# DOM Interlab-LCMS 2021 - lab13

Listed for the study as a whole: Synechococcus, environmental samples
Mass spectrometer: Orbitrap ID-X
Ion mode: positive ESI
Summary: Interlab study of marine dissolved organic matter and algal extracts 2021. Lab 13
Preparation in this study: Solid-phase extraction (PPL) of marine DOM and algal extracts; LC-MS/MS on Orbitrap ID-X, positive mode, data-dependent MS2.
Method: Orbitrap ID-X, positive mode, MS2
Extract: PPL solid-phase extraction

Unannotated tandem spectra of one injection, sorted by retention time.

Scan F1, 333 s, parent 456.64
Moderate: 315.44 | Intense: 375.52 393.51 393.54 403.54 421.53 421.57 439.56 439.60 456.64

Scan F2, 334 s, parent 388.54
Moderate: 325.45 335.45 371.50 | Intense: 86.18 176.27 185.35 353.47 388.56 388.60 388.63

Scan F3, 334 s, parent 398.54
Intense: 317.45 345.48 363.47 363.50 380.51 381.50 381.53 398.54 398.57 398.61

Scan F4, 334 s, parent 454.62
Intense: 373.50 391.53 401.52 401.56 419.55 419.59 437.58 454.63 454.66 454.69

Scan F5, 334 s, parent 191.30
Moderate: 93.16 105.17 106.07 131.22 145.24 173.27 | Intense: 121.22 149.24 191.30 191.35

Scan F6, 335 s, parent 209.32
Faint: 135.21 209.34 | Moderate: 85.04 93.16 121.18 121.22 209.31 | Intense: 149.24 167.27 191.30

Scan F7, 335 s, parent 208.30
Faint: 57.02 121.10 190.27 208.34 208.38 | Moderate: 103.07 126.11 144.14 208.30 | Intense: 85.04

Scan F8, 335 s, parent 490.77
Moderate: 177.29 455.61 474.73 490.70 490.77 | Intense: 87.13 89.15 103.14 133.22 473.73

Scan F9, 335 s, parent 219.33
Faint: 160.26 173.27 187.27 219.35 219.37 219.41 | Moderate: 147.20 159.25 219.29 | Intense: 219.33

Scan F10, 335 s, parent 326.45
Moderate: 161.26 207.34 248.34 308.42 309.44 326.45 326.52 326.56 | Intense: 280.43 326.48

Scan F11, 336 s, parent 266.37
Faint: 206.29 206.32 220.31 234.31 234.34 | Moderate: 248.34 266.40 266.44 | Intense: 266.37 266.48

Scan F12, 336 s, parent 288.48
Faint: 116.19 150.28 288.45 | Moderate: 144.21 212.34 272.42 288.48 | Intense: 84.13 86.18 146.26

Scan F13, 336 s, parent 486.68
Intense: 393.51 407.54 417.57 421.53 425.57 435.56 435.60 453.59 453.62 471.62

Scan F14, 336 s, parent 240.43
Moderate: 93.16 121.22 163.24 181.27 195.30 205.34 223.32 223.35 | Intense: 84.16 85.17

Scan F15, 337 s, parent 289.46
Faint: 116.19 127.20 | Moderate: 144.21 169.25 212.34 272.42 289.46 | Intense: 84.13 86.18 146.26

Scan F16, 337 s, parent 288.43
Moderate: 144.21 212.34 256.37 272.42 288.43 | Intense: 84.13 86.18 146.26 288.45 288.48

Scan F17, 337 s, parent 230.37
Moderate: 107.19 131.22 149.24 230.35 230.38 | Intense: 109.17 155.22 177.27 195.30 213.32

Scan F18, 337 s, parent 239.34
Faint: 133.21 180.27 189.25 193.29 239.41 | Moderate: 179.26 207.28 221.31 | Intense: 161.23 239.34

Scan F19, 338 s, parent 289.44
Moderate: 144.21 169.25 211.35 212.34 271.43 272.42 289.46 | Intense: 84.13 86.18 146.26

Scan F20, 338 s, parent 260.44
Faint: 201.31 260.39 260.46 | Moderate: 260.42 | Intense: 99.14 260.44

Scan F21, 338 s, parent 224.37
Faint: 57.13 58.12 87.12 165.25 | Moderate: 86.12 126.19 127.20 169.25 | Intense: 168.25 169.26

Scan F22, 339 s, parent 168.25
Faint: 69.08 81.15 83.14 108.20 127.20 | Moderate: 58.12 109.15 | Intense: 86.12 126.19 168.25

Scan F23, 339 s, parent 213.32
Intense: 93.16 107.19 131.22 135.21 149.24 153.24 177.27 185.25 195.29 213.32

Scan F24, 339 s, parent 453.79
Faint: 226.42 228.39 323.57 340.60 | Moderate: 114.20 209.37 322.57 436.77 | Intense: 435.76 453.79

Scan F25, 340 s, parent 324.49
Faint: 173.54 250.38 292.41 306.44 324.43 324.47 324.57 | Moderate: 292.43 | Intense: 324.49 324.54

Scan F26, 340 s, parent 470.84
Faint: 114.20 209.37 226.42 228.39 435.60 | Moderate: 322.57 436.77 454.80 | Intense: 435.76 453.79

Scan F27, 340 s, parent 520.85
Faint: 87.13 90.15 134.22 221.36 | Moderate: 504.81 520.85 | Intense: 89.15 133.22 177.29 503.81

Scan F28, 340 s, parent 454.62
Faint: 114.20 209.37 210.38 227.42 229.39 322.57 454.65 | Moderate: 323.57 | Intense: 436.77 454.80

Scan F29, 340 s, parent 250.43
Faint: 162.29 163.30 176.32 190.35 218.33 218.37 250.36 | Moderate: 204.30 250.39 | Intense: 250.43

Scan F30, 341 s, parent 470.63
Faint: 209.37 417.57 435.56 435.60 453.59 453.63 470.67 | Moderate: 322.57 | Intense: 435.76 453.79

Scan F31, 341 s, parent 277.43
Faint: 173.55 217.31 245.37 259.40 277.39 277.47 | Moderate: 70.13 277.43 | Intense: 120.20 130.21

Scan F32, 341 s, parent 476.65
Faint: 409.52 423.55 423.58 441.61 459.63 | Moderate: 441.58 476.67 476.70 476.74 | Intense: 476.80

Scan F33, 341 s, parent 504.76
Moderate: 89.15 168.23 173.55 301.44 329.46 504.73 504.76 | Intense: 103.14 138.19 176.27

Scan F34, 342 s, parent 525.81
Faint: 431.56 477.61 | Moderate: 427.56 445.59 473.61 508.69 509.67 525.73 | Intense: 491.64 525.81

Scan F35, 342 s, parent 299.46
Moderate: 81.15 93.16 95.18 107.19 121.18 123.24 143.16 173.30 196.29 | Intense: 299.46

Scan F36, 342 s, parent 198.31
Faint: 148.22 | Moderate: 93.16 95.18 120.20 121.18 180.28 | Intense: 124.20 138.23 166.25 198.31

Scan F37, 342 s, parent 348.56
Faint: 109.17 176.32 199.24 265.33 316.50 348.49 348.53 348.60 | Moderate: 169.25 | Intense: 348.56

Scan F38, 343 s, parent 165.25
Faint: 93.16 | Moderate: 67.12 91.14 105.17 121.22 | Intense: 95.18 119.20 123.20 147.23 165.25

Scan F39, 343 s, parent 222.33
Faint: 91.14 162.22 162.25 176.28 181.28 222.30 | Moderate: 222.37 222.41 | Intense: 204.30 222.33

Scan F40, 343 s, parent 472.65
Moderate: 409.55 423.55 472.68 | Intense: 391.53 405.52 419.55 419.59 437.58 437.61 455.61

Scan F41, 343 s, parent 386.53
Moderate: 72.15 116.19 144.21 213.37 307.42 325.45 353.47 | Intense: 86.18 176.27 185.35

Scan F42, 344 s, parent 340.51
Moderate: 88.13 166.25 202.32 262.40 308.49 322.48 340.48 | Intense: 280.43 340.51 340.55

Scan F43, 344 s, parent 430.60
Moderate: 331.45 395.56 | Intense: 335.44 349.47 363.47 367.50 377.50 395.53 413.55 430.65

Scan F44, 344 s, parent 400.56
Intense: 305.40 319.43 337.46 347.46 347.49 365.49 365.52 383.51 400.56 400.61

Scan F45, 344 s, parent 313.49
Moderate: 81.15 97.11 111.14 113.15 141.18 145.24 157.19 282.38 | Intense: 295.46 313.49

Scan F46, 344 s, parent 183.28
Moderate: 67.12 114.08 119.20 137.23 141.23 147.23 | Intense: 95.18 123.20 165.25 183.28

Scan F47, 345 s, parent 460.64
Intense: 347.46 361.49 365.48 379.51 393.51 407.54 425.57 443.59 460.66 460.69

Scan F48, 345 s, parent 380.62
Faint: 164.23 196.29 345.48 348.49 349.49 363.51 380.51 | Moderate: 380.55 380.58 | Intense: 380.62

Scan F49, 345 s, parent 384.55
Moderate: 89.15 305.44 323.43 333.46 351.46 351.49 369.48 369.52 369.58 | Intense: 87.13

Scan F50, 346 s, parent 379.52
Moderate: 173.54 347.47 347.50 362.48 362.52 | Intense: 232.31 250.33 379.53 379.56 379.60

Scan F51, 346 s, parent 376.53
Faint: 295.41 | Moderate: 203.30 231.33 281.38 323.43 341.46 376.51 | Intense: 376.55 376.59 376.62

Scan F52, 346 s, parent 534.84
Moderate: 87.13 173.55 177.29 518.80 534.73 534.77 | Intense: 89.15 103.14 133.22 517.80

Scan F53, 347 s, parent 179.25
Intense: 91.14 105.17 109.17 119.20 137.20 151.23 179.24 179.25 179.28 179.33

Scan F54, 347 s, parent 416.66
Moderate: 133.22 353.47 363.50 381.50 381.53 399.62 416.62 416.66 | Intense: 89.15 117.17

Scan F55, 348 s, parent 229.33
Moderate: 55.07 79.13 105.17 109.17 123.20 179.25 197.28 | Intense: 137.20 151.23 169.25

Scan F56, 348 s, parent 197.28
Moderate: 81.15 105.17 179.25 | Intense: 55.07 79.13 109.17 123.20 137.20 151.22 169.25

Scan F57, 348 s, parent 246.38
Faint: 105.17 246.39 | Moderate: 123.20 137.20 179.25 215.30 246.43 | Intense: 151.22 169.25 197.28

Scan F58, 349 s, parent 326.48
Moderate: 74.10 95.18 161.26 175.29 203.31 248.37 266.40 326.56 | Intense: 280.43 326.48

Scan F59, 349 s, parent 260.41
Moderate: 119.20 193.28 207.31 260.44 | Intense: 85.11 165.25 179.28 225.34 260.42 260.46

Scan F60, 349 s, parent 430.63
Intense: 335.44 349.47 363.47 367.50 377.50 377.53 395.53 395.56 413.55 430.65

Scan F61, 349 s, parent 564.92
Faint: 131.20 134.22 221.36 | Moderate: 87.13 177.29 548.88 564.92 | Intense: 89.15 133.22 547.88

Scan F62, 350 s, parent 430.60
Intense: 319.43 337.46 351.49 361.49 365.48 369.48 379.51 397.51 397.54 415.57

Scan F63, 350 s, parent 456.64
Moderate: 343.46 361.49 389.51 393.54 | Intense: 375.52 403.54 421.53 421.57 439.60 456.64

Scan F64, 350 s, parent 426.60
Moderate: 391.56 | Intense: 331.45 345.48 363.50 373.50 391.53 409.56 426.56 426.60 426.64

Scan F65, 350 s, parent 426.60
Intense: 101.16 347.46 347.49 365.49 375.48 375.52 393.51 393.54 411.54 411.57

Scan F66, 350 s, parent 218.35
Faint: 95.18 113.21 173.12 173.55 200.15 | Moderate: 97.16 218.33 218.41 | Intense: 155.26 201.15

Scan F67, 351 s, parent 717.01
Intense: 144.21 173.54 182.26 210.29 255.35 269.38 656.93 684.96 685.96 717.02

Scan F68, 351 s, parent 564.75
Faint: 131.20 221.36 309.50 548.88 | Moderate: 87.13 177.29 | Intense: 89.15 133.22 547.88 564.92

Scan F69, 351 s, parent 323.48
Faint: 121.18 144.21 186.28 246.36 306.44 323.52 | Moderate: 84.13 323.48 | Intense: 120.20 180.28

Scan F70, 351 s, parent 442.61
Moderate: 347.46 375.48 393.51 | Intense: 361.49 379.51 389.51 407.54 407.57 425.57 442.61

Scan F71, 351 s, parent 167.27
Faint: 71.12 79.13 81.15 99.14 107.19 149.24 | Moderate: 85.04 167.27 | Intense: 95.14 109.17

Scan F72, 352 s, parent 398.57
Intense: 317.45 335.45 345.48 363.47 363.50 380.51 381.50 381.53 398.54 398.58

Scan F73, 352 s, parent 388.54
Moderate: 321.42 | Intense: 86.18 247.34 293.39 307.42 325.45 353.47 371.50 388.60 388.63

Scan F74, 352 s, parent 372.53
Moderate: 231.33 277.38 291.41 305.40 309.44 319.43 355.49 372.62 | Intense: 337.46 372.59

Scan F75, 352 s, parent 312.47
Faint: 103.18 120.20 161.24 295.41 312.45 312.50 | Moderate: 59.11 101.16 312.53 | Intense: 117.17

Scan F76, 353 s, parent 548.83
Faint: 481.61 530.74 | Moderate: 89.15 147.21 173.54 495.64 513.67 548.76 548.83 | Intense: 103.14

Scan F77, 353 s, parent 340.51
Faint: 166.25 281.44 | Moderate: 80.13 88.13 95.18 140.21 202.32 262.40 | Intense: 280.43 340.51

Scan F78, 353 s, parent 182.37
Faint: 95.18 114.08 124.20 142.10 164.27 182.30 | Moderate: 55.11 83.17 100.21 | Intense: 182.37

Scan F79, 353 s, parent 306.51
Faint: 105.14 246.36 275.38 306.44 | Moderate: 166.25 306.47 306.55 | Intense: 149.21 206.32 306.51

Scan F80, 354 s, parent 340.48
Faint: 140.21 166.25 294.46 | Moderate: 80.13 88.13 95.18 202.32 262.40 | Intense: 280.43 340.51

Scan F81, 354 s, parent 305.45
Moderate: 122.18 206.32 217.31 245.37 287.42 305.42 305.53 | Intense: 273.39 305.45 305.49

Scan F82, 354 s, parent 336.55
Faint: 206.32 277.39 304.49 305.42 318.52 336.44 336.48 336.51 | Moderate: 336.59 | Intense: 336.55

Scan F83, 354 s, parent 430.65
Moderate: 349.47 367.50 377.50 377.53 395.56 413.55 | Intense: 103.14 117.17 395.53 430.65

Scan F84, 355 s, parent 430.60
Moderate: 335.44 349.47 367.50 395.56 413.55 | Intense: 103.14 117.17 377.50 395.53 430.65

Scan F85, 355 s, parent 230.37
Faint: 85.11 107.19 135.21 167.27 230.38 230.42 | Moderate: 149.24 177.27 213.32 | Intense: 195.29

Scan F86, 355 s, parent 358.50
Moderate: 113.17 263.35 277.38 305.41 323.47 | Intense: 295.41 323.43 341.46 358.56 358.59

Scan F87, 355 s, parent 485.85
Faint: 114.20 405.56 469.64 485.82 | Moderate: 242.42 372.65 433.58 451.57 451.61 | Intense: 485.85

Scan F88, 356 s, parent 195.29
Moderate: 138.20 154.20 177.27 | Intense: 89.15 107.19 111.15 135.21 149.24 195.28 195.29

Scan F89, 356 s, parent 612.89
Faint: 110.17 143.23 216.34 579.75 | Moderate: 124.20 125.18 142.23 170.25 | Intense: 184.28 185.28

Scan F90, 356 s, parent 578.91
Moderate: 87.13 180.28 279.45 578.91 | Intense: 89.15 103.14 133.22 173.54 561.87 578.84

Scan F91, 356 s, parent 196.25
Faint: 91.04 154.20 196.29 | Moderate: 73.01 114.08 178.30 196.25 196.33 | Intense: 140.17 182.23

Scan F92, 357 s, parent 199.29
Faint: 74.17 79.13 83.17 93.16 111.15 121.18 | Moderate: 55.07 111.19 | Intense: 139.21 167.24

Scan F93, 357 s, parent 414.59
Moderate: 397.51 414.59 | Intense: 319.43 333.46 351.49 361.49 365.49 379.48 379.51 397.54

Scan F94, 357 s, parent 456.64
Intense: 345.48 377.50 391.49 395.53 405.52 405.56 423.55 423.58 441.58 441.61

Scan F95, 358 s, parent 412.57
Intense: 331.45 349.47 359.50 377.50 377.53 394.54 395.53 395.56 412.57 412.60

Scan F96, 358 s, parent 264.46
Faint: 58.12 69.14 204.34 205.29 232.36 264.38 | Moderate: 172.30 264.42 | Intense: 91.14 264.46

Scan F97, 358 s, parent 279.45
Moderate: 262.37 279.45 279.49 | Intense: 72.15 120.20 180.28 219.27 279.37 279.40 279.41

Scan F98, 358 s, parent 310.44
Moderate: 218.33 232.33 250.35 | Intense: 278.38 278.41 292.41 310.44 310.47 310.51 310.54

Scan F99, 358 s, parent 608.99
Faint: 90.15 131.20 221.36 | Moderate: 87.13 177.29 592.95 608.99 | Intense: 89.15 133.22 591.95

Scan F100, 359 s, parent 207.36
Faint: 57.09 103.07 109.17 126.11 131.24 179.28 207.31 | Moderate: 59.11 85.04 | Intense: 73.14
